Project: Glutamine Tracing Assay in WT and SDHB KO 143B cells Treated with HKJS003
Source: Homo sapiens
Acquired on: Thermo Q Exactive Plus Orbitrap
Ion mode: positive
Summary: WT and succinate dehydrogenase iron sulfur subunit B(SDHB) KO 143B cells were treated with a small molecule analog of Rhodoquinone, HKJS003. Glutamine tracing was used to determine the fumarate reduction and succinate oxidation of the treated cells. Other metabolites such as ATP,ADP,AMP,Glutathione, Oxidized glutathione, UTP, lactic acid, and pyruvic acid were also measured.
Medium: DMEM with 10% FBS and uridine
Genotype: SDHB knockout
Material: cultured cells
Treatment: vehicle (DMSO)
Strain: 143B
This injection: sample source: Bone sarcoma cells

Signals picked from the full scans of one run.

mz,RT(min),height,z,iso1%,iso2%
137.059,0.85,2.5e4,-,-,-
398.265,0.85,2.2e4,-,-,-
194.154,0.85,2.1e4,-,-,-
105.070,0.85,2.0e4,-,-,-
272.186,0.85,2.0e4,-,-,-
163.076,0.88,2.7e4,-,-,-
167.082,0.88,2.5e4,-,-,-
122.060,0.88,2.1e4,-,-,-
202.144,0.88,1.9e4,-,-,-
150.113,0.88,1.8e4,-,-,-
129.066,0.90,3.4e4,-,-,-
143.118,0.90,3.0e4,-,-,-
494.566,0.90,2.5e4,-,-,-
147.055,0.90,2.2e4,-,-,-
184.079,0.90,2.2e4,-,-,-
130.170,0.93,5.6e4,-,-,-
121.102,0.93,2.2e4,-,-,-
89.073,0.93,1.7e4,-,-,-
256.263,0.93,1.6e4,-,-,-
790.589,0.95,2.7e4,-,-,-
217.162,0.95,2.4e4,-,-,-
314.325,0.95,2.3e4,-,-,-
272.222,0.95,2.1e4,-,-,-
192.175,0.95,2.0e4,-,-,-
166.098,0.95,2.0e4,-,-,-
220.206,0.95,1.9e4,-,-,-
130.154,0.97,1.4e5,-,-,-
131.165,0.97,8.7e4,-,-,-
89.108,0.97,3.8e4,-,-,-
105.063,0.97,3.3e4,-,-,-
306.300,0.97,2.6e4,-,-,-
132.081,0.97,2.5e4,-,-,-
417.377,0.97,2.2e4,-,-,-
688.521,0.97,2.2e4,-,-,-
198.124,0.97,1.6e4,-,-,-
132.166,1.00,9.5e4,-,-,-
130.168,1.00,4.5e4,-,-,-
126.077,1.00,2.5e4,-,-,-
476.324,1.00,2.4e4,-,-,-
112.095,1.00,2.2e4,-,-,-
204.138,1.00,2.1e4,-,-,-
242.284,1.00,2.0e4,-,-,-
125.038,1.00,1.9e4,-,-,-
130.164,1.02,1.9e5,-,-,-
118.091,1.02,4.8e4,-,-,-
87.056,1.02,2.9e4,-,-,-
153.091,1.02,2.6e4,-,-,-
137.082,1.02,2.4e4,-,-,-
185.117,1.02,2.4e4,-,-,-
115.095,1.02,2.1e4,-,-,-
160.160,1.02,1.9e4,-,-,-
188.107,1.02,1.5e4,-,-,-
235.181,1.05,3.0e4,-,-,-
183.113,1.05,2.8e4,-,-,-
149.082,1.05,2.4e4,-,-,-
175.131,1.05,2.3e4,-,-,-
207.070,1.05,2.3e4,-,-,-
422.258,1.05,1.9e4,-,-,-
130.207,1.07,3.0e4,-,-,-
121.088,1.07,3.0e4,-,-,-
600.468,1.07,2.5e4,-,-,-
452.395,1.07,2.2e4,-,-,-
130.163,1.10,1.4e5,-,-,-
168.069,1.10,1.0e5,-,-,-
91.055,1.10,9.0e4,-,-,-
130.166,1.10,6.6e4,-,-,-
130.111,1.10,2.7e4,-,-,-
569.501,1.10,2.3e4,-,-,-
96.064,1.10,2.2e4,-,-,-
160.901,1.10,2.0e4,-,-,-
180.138,1.10,2.0e4,-,-,-
131.156,1.12,9.5e4,-,-,-
200.201,1.12,2.8e4,-,-,-
394.209,1.12,2.6e4,-,-,-
180.130,1.12,2.5e4,-,-,-
272.258,1.12,2.4e4,-,-,-
163.098,1.12,2.3e4,-,-,-
144.066,1.12,2.2e4,-,-,-
120.056,1.12,2.1e4,-,-,-
358.151,1.12,1.9e4,-,-,-
118.082,1.14,4.4e4,-,-,-
198.185,1.14,2.9e4,-,-,-
210.113,1.14,2.5e4,-,-,-
205.137,1.14,2.4e4,-,-,-
123.092,1.14,2.3e4,-,-,-
190.122,1.14,1.5e4,-,-,-
353.207,1.14,1.5e4,-,-,-
130.145,1.17,3.2e4,-,-,-
659.514,1.17,2.8e4,-,-,-
442.125,1.17,2.5e4,-,-,-
197.154,1.17,2.4e4,-,-,-
168.113,1.17,2.3e4,-,-,-
130.174,1.19,4.0e4,-,-,-
222.112,1.19,3.1e4,-,-,-
220.170,1.19,2.5e4,-,-,-
244.191,1.19,2.5e4,-,-,-
184.181,1.19,2.4e4,-,-,-
552.636,1.19,2.1e4,-,-,-
105.045,1.22,9.7e4,-,-,-
118.090,1.22,3.9e4,-,-,-
